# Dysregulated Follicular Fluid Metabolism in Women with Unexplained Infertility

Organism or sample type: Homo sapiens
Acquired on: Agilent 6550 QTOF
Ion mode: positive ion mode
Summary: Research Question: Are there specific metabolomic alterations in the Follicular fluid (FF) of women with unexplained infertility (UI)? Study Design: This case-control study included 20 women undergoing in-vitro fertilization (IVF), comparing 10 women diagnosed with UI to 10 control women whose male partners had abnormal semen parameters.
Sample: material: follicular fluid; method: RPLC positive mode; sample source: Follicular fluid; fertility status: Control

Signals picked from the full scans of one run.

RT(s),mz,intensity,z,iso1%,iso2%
96,206.1348,1.3e3,-,-,-
96,147.0228,1.3e3,-,-,-
96,318.0498,1.0e3,-,-,-
100,201.0700,1.3e4,-,-,-
100,364.0547,1.2e4,1,19,-
100,336.0603,1.1e4,1,20,-
100,442.0967,6.2e3,1,27,-
100,116.1054,5.5e3,-,-,-
100,148.9426,2.9e3,-,-,-
100,235.1158,2.3e3,-,-,-
100,114.9825,1.9e3,-,-,-
100,179.0418,1.4e3,-,-,-
100,112.9746,1.1e3,-,-,-
100,194.9637,1.1e3,-,-,-
100,154.1305,9.6e2,-,-,-
104,342.2012,1.3e3,-,-,-
104,150.9402,1.1e3,-,-,-
104,156.0081,9.1e2,-,-,-
104,279.1868,8.4e2,-,-,-
104,143.0328,7.4e2,-,-,-
107,221.1828,7.8e3,-,-,-
107,140.0664,7.8e3,-,-,-
107,172.0558,3.5e3,-,-,-
107,257.1432,2.4e3,-,-,-
107,209.1210,1.6e3,-,-,-
107,217.0141,1.5e3,-,-,-
107,189.9686,9.8e2,-,-,-
107,159.9698,9.3e2,-,-,-
112,177.0673,8.3e3,-,-,-
112,169.0940,6.4e3,-,-,-
112,192.0291,4.5e3,-,-,-
112,235.1617,3.4e3,-,-,-
112,246.1775,1.2e3,-,-,-
112,238.0298,7.3e2,-,-,-
112,157.9723,6.1e2,-,-,-
116,100.0208,1.4e3,-,-,-
116,172.0033,9.0e2,-,-,-
120,280.0879,7.0e3,1,13,-
120,119.0263,5.1e3,-,-,-
120,184.0714,2.2e3,-,-,-
